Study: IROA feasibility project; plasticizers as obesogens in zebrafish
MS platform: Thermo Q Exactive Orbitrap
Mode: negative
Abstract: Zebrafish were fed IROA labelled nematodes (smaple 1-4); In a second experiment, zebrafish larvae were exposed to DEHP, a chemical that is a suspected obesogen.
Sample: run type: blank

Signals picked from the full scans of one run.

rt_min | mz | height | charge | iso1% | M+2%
0.74 | 213.018 | 2.8e4 | - | - | -
0.74 | 234.008 | 2.4e4 | - | - | -
0.74 | 230.975 | 2.4e4 | - | - | -
0.74 | 291.013 | 2.3e4 | - | - | -
0.74 | 186.969 | 1.9e4 | - | - | -
0.74 | 274.983 | 1.7e4 | - | - | -
0.74 | 204.017 | 1.4e4 | - | - | -
0.74 | 178.997 | 1.4e4 | - | - | -
0.74 | 229.980 | 1.2e4 | - | - | -
0.74 | 99.019 | 1.2e4 | - | - | -
0.74 | 131.013 | 1.2e4 | - | - | -
0.74 | 140.994 | 1.2e4 | - | - | -
0.74 | 257.025 | 1.1e4 | - | - | -
0.74 | 126.000 | 1.1e4 | - | - | -
0.74 | 179.014 | 1.1e4 | - | - | -
0.74 | 159.993 | 6.3e3 | - | - | -
0.74 | 278.016 | 6.2e3 | - | - | -
0.75 | 176.005 | 3.7e4 | - | - | -
0.75 | 215.995 | 2.5e4 | 1 | 17 | 89
0.75 | 245.012 | 2.4e4 | - | - | -
0.75 | 235.005 | 2.4e4 | - | - | -
0.75 | 160.990 | 1.6e4 | - | - | -
0.75 | 148.990 | 1.6e4 | - | - | -
0.75 | 174.986 | 2.2e4 | - | - | -
0.75 | 262.038 | 1.1e4 | - | - | -
0.75 | 214.999 | 1.0e4 | - | - | -
0.75 | 248.005 | 9.8e3 | - | - | -
0.75 | 103.024 | 9.7e3 | - | - | -
0.75 | 218.993 | 2.6e4 | - | - | -
0.75 | 188.985 | 1.1e4 | - | - | -
0.75 | 129.976 | 1.1e4 | - | - | -
0.75 | 286.934 | 9.4e3 | - | - | -
0.75 | 330.923 | 5.7e3 | - | - | -
0.76 | 89.024 | 1.6e4 | - | - | -
0.76 | 197.808 | 1.0e4 | - | - | -
0.76 | 191.946 | 8.8e3 | - | - | -
0.77 | 144.923 | 1.6e4 | - | - | -
0.77 | 195.811 | 9.4e3 | - | - | -
0.77 | 278.980 | 4.0e4 | - | - | -
0.77 | 277.983 | 1.3e4 | - | - | -
0.77 | 260.969 | 1.1e4 | - | - | -
0.77 | 263.939 | 9.0e3 | - | - | -
0.77 | 306.944 | 5.7e3 | - | - | -
0.77 | 103.999 | 5.5e3 | - | - | -
0.78 | 344.879 | 1.3e4 | - | - | -
0.78 | 215.010 | 1.2e4 | - | - | -
0.78 | 178.977 | 1.1e4 | - | - | -
0.78 | 340.937 | 1.0e4 | - | - | -
0.78 | 231.931 | 1.0e4 | - | - | -
0.78 | 146.966 | 6.7e3 | - | - | -
0.78 | 216.939 | 6.0e3 | - | - | -
0.78 | 312.895 | 1.4e4 | - | - | -
0.78 | 196.941 | 5.8e3 | - | - | -
0.79 | 178.949 | 1.2e4 | - | - | -
0.79 | 198.895 | 9.5e3 | - | - | -
0.79 | 111.020 | 5.9e3 | - | - | -
0.80 | 302.899 | 9.1e3 | - | - | -
0.81 | 152.978 | 1.9e4 | - | - | -
0.81 | 102.949 | 1.0e4 | - | - | -
0.81 | 111.973 | 1.0e4 | - | - | -
0.82 | 290.933 | 5.6e3 | - | - | -
0.82 | 92.007 | 4.0e4 | - | - | -
0.82 | 227.900 | 9.3e3 | - | - | -
0.82 | 238.891 | 2.3e4 | - | - | -
0.83 | 307.928 | 2.3e4 | 1 | 21 | -
0.83 | 290.947 | 9.9e3 | - | - | -
0.84 | 256.955 | 1.6e4 | - | - | -
0.84 | 178.884 | 9.4e3 | - | - | -
0.84 | 100.988 | 3.0e4 | - | - | -
0.84 | 171.910 | 9.6e3 | - | - | -
0.85 | 304.914 | 1.9e4 | - | - | -
0.85 | 308.915 | 1.1e4 | - | - | -
0.85 | 222.947 | 1.0e4 | - | - | -
0.85 | 216.939 | 6.6e3 | - | - | -
0.85 | 156.962 | 9.9e3 | - | - | -
0.86 | 100.988 | 3.3e4 | - | - | -
0.86 | 298.917 | 8.7e3 | - | - | -
0.86 | 189.999 | 8.3e3 | - | - | -
0.87 | 88.901 | 4.1e4 | - | - | -
0.87 | 148.025 | 2.1e4 | - | - | -
0.87 | 98.024 | 1.6e4 | - | - | -
0.87 | 146.010 | 1.0e4 | - | - | -
0.88 | 89.076 | 4.5e4 | - | - | -
0.88 | 86.007 | 9.5e3 | - | - | -
0.89 | 102.020 | 1.3e4 | - | - | -
0.90 | 170.942 | 1.1e4 | - | - | -
0.90 | 144.944 | 1.0e4 | - | - | -
0.90 | 115.999 | 1.4e4 | - | - | -
0.91 | 238.878 | 1.5e4 | - | - | -
0.91 | 219.893 | 1.4e4 | - | - | -
0.91 | 259.876 | 2.0e4 | - | - | -
0.91 | 224.963 | 1.3e4 | - | - | -
0.91 | 120.002 | 5.6e3 | - | - | -
0.92 | 140.986 | 1.1e4 | - | - | -
0.93 | 328.907 | 1.2e4 | - | - | -
0.93 | 92.007 | 4.2e4 | - | - | -
0.93 | 189.999 | 5.9e3 | - | - | -
0.93 | 156.962 | 5.9e3 | - | - | -
0.94 | 97.004 | 1.0e4 | - | - | -
0.95 | 263.939 | 5.8e3 | - | - | -
0.96 | 103.999 | 9.6e3 | - | - | -
0.96 | 160.842 | 1.2e4 | - | - | -
0.97 | 232.914 | 5.4e3 | - | - | -
0.97 | 229.916 | 5.9e3 | - | - | -
0.98 | 100.988 | 3.4e4 | - | - | -
0.99 | 91.995 | 5.6e3 | - | - | -
0.99 | 269.855 | 1.0e4 | - | - | -
0.99 | 120.002 | 6.0e3 | - | - | -
0.99 | 306.944 | 5.6e3 | - | - | -
0.99 | 162.982 | 1.6e4 | - | - | -
0.99 | 184.970 | 1.3e4 | - | - | -
1.00 | 298.916 | 5.6e3 | - | - | -
1.00 | 302.898 | 9.7e3 | - | - | -
1.00 | 231.932 | 9.5e3 | - | - | -
1.00 | 216.939 | 5.5e3 | - | - | -
1.01 | 88.902 | 2.8e4 | - | - | -
1.01 | 290.947 | 1.1e4 | - | - | -
1.01 | 440.886 | 5.6e3 | - | - | -
1.02 | 536.896 | 9.8e3 | - | - | -
1.02 | 100.988 | 3.0e4 | - | - | -
1.02 | 127.015 | 5.8e3 | - | - | -
1.03 | 144.976 | 1.1e4 | - | - | -
1.03 | 198.894 | 9.0e3 | - | - | -
1.03 | 313.945 | 5.6e3 | - | - | -
1.04 | 172.970 | 1.3e4 | - | - | -
1.04 | 146.010 | 9.9e3 | - | - | -
1.04 | 231.978 | 9.2e3 | - | - | -
1.04 | 178.884 | 5.8e3 | - | - | -
1.05 | 306.944 | 5.7e3 | - | - | -
1.06 | 344.880 | 1.1e4 | - | - | -
1.06 | 352.931 | 7.4e3 | - | - | -
1.06 | 259.876 | 1.6e4 | - | - | -
1.06 | 216.939 | 5.4e3 | - | - | -
1.07 | 263.939 | 5.6e3 | - | - | -
1.08 | 100.988 | 3.6e4 | - | - | -
1.08 | 176.961 | 1.3e4 | - | - | -
1.08 | 121.029 | 1.2e4 | - | - | -
1.08 | 302.898 | 1.1e4 | - | - | -
1.08 | 144.923 | 1.7e4 | - | - | -
1.08 | 156.962 | 1.1e4 | - | - | -
1.09 | 340.937 | 1.3e4 | - | - | -
1.09 | 189.999 | 6.0e3 | - | - | -
1.09 | 308.930 | 5.9e3 | - | - | -
1.09 | 446.900 | 5.8e3 | - | - | -
1.10 | 524.863 | 5.9e3 | - | - | -
1.10 | 226.928 | 5.5e3 | - | - | -
1.11 | 88.901 | 4.1e4 | - | - | -
1.11 | 180.900 | 5.7e3 | - | - | -
1.11 | 111.973 | 1.3e4 | - | - | -
1.12 | 298.916 | 5.9e3 | - | - | -
1.12 | 94.980 | 5.3e3 | - | - | -
1.12 | 440.885 | 8.6e3 | - | - | -
1.12 | 97.004 | 5.7e3 | - | - | -
1.13 | 308.915 | 1.0e4 | - | - | -
1.13 | 306.944 | 5.7e3 | - | - | -
1.13 | 232.914 | 5.6e3 | - | - | -
1.14 | 100.988 | 3.4e4 | - | - | -
1.14 | 446.901 | 1.1e4 | - | - | -
1.15 | 178.949 | 1.2e4 | - | - | -
1.15 | 229.916 | 5.6e3 | - | - | -
1.15 | 308.930 | 5.5e3 | - | - | -
1.16 | 138.965 | 1.4e4 | - | - | -
1.17 | 238.878 | 1.1e4 | - | - | -
1.18 | 536.896 | 9.5e3 | - | - | -
1.20 | 229.963 | 5.4e3 | - | - | -
1.20 | 94.980 | 9.7e3 | - | - | -
1.20 | 286.934 | 6.1e3 | - | - | -
1.20 | 189.999 | 1.0e4 | - | - | -
1.20 | 146.010 | 9.5e3 | - | - | -
1.21 | 211.981 | 5.6e3 | - | - | -
1.22 | 157.011 | 6.0e3 | - | - | -
1.22 | 290.933 | 5.5e3 | - | - | -
1.22 | 318.829 | 5.3e3 | - | - | -
1.22 | 148.943 | 5.9e3 | - | - | -
1.22 | 100.988 | 3.8e4 | - | - | -
1.22 | 166.924 | 1.2e4 | - | - | -
1.23 | 160.842 | 9.8e3 | - | - | -
1.23 | 156.962 | 1.1e4 | - | - | -
1.24 | 130.014 | 3.4e4 | - | - | -
1.24 | 102.019 | 1.6e4 | - | - | -
1.24 | 127.999 | 5.5e3 | - | - | -
1.24 | 115.999 | 1.5e4 | - | - | -
1.24 | 111.020 | 8.7e3 | - | - | -
1.24 | 86.007 | 8.6e3 | - | - | -
1.25 | 92.025 | 1.8e4 | - | - | -
1.25 | 221.941 | 1.1e4 | - | - | -
1.25 | 127.015 | 9.1e3 | - | - | -
1.26 | 103.999 | 8.6e3 | - | - | -
1.26 | 112.004 | 1.5e4 | - | - | -
1.26 | 202.970 | 1.4e4 | - | - | -
1.26 | 219.893 | 1.3e4 | - | - | -
1.26 | 115.015 | 1.1e4 | - | - | -
1.26 | 340.937 | 9.4e3 | - | - | -
1.27 | 113.035 | 5.6e3 | - | - | -
1.27 | 175.959 | 1.9e4 | - | - | -
1.28 | 231.955 | 9.2e3 | - | - | -
1.28 | 263.939 | 5.4e3 | - | - | -
1.28 | 91.995 | 1.1e4 | - | - | -
1.29 | 149.009 | 1.2e4 | - | - | -
1.29 | 103.999 | 8.9e3 | - | - | -
